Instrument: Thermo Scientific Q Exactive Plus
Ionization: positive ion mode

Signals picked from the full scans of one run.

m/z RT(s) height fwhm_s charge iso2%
110.008 38 8.1e7 2 1 50
83.536 38 1.3e7 2 - -
84.011 39 2.3e7 5 1 -
151.035 40 2.2e8 4 1 14
103.123 40 1.3e8 3 1 -
241.999 40 9.0e7 4 1 26
91.542 40 5.2e7 4 1 -
265.015 40 4.7e7 4 1 29
223.989 40 4.4e7 4 1 26
152.036 40 2.7e7 4 1 8
83.038 40 2.5e7 4 - -
169.045 40 1.8e7 4 1 14
218.983 40 1.5e7 3 1 24
146.030 40 1.5e7 4 1 13
95.044 40 1.2e7 4 - -
200.972 40 1.1e7 4 - -
94.545 40 1.1e7 4 - -
92.042 40 7.7e6 4 1 8
139.527 40 7.1e6 4 - -
423.954 40 5.6e6 3 - -
182.962 40 5.1e6 4 1 30
110.008 41 2.9e8 3 1 14
128.019 41 2.1e8 4 1 14
82.014 41 1.6e8 4 - -
82.537 41 1.3e8 4 1 -
94.045 41 8.4e7 3 1 -
100.024 41 4.9e7 4 1 17
84.960 41 4.1e7 3 - -
125.986 41 4.0e7 3 1 -
83.536 41 3.8e7 3 - -
123.040 41 3.7e7 4 1 14
111.009 41 3.6e7 4 1 4
90.526 41 3.2e7 3 - -
87.100 41 2.4e7 4 - -
83.015 41 2.3e7 5 1 4
129.020 41 2.3e7 4 1 4
84.081 41 1.6e7 2 - -
119.118 41 1.6e7 4 1 -
86.993 41 1.3e7 3 - -
239.966 41 1.2e7 3 1 14
83.039 41 1.2e7 4 - -
167.012 41 8.6e6 3 1 -
143.997 41 8.5e6 3 - -
92.541 41 8.2e6 3 - -
216.950 41 7.2e6 3 1 -
81.521 41 6.4e6 3 - -
101.025 41 6.3e6 4 1 -
257.977 41 6.3e6 3 - -
198.939 41 6.0e6 3 - -
102.091 41 4.6e6 4 1 -
124.041 41 4.6e6 3 - -
86.096 41 2.7e8 4 1 -
84.081 41 4.7e7 4 - -
235.165 41 6.7e6 3 1 -
265.175 41 6.6e6 4 1 -
147.112 42 4.5e8 2 1 -
130.086 42 2.3e8 3 1 -
84.081 42 1.1e8 4 1 -
188.175 42 2.9e7 3 - -
163.107 42 1.7e7 3 - -
309.165 42 1.2e7 2 1 -
129.102 42 9.7e6 3 - -
471.217 42 5.2e6 3 - -
133.097 42 5.2e6 2 - -
156.076 43 1.0e8 3 1 -
110.071 43 2.0e7 3 1 -
215.087 43 9.6e6 3 - -
83.536 43 5.0e6 2 - -
175.118 44 2.0e8 6 1 -
189.159 44 1.1e7 3 1 -
169.094 44 8.1e6 3 - -
197.100 44 6.3e6 3 - -
185.068 44 5.5e6 3 - -
194.032 44 4.9e6 4 - -
178.058 44 4.4e6 2 - -
213.074 44 2.0e7 3 - -
246.181 45 5.2e7 4 1 -
151.625 45 1.1e7 2 - -
265.111 45 9.1e6 3 - -
106.050 46 6.8e7 4 1 -
133.060 46 6.0e7 4 1 -
134.117 46 3.8e7 3 - -
185.032 46 2.4e7 2 - -
171.016 46 1.1e7 2 - -
88.039 46 7.9e6 4 - -
105.110 46 7.3e6 2 - -
155.042 46 7.3e6 2 - -
169.058 46 7.3e6 2 - -
90.055 46 2.5e8 2 1 -
120.065 46 1.8e8 4 1 1
130.049 46 1.6e8 4 1 -
176.102 46 1.1e8 3 1 3
214.058 46 5.3e7 3 - -
134.044 46 3.1e7 3 - -
253.129 46 2.0e7 3 1 30
203.150 46 1.9e7 2 - -
167.073 46 9.8e6 3 - -
244.165 46 9.6e6 4 1 -
198.084 46 9.6e6 4 - -
225.123 46 7.4e6 3 - -
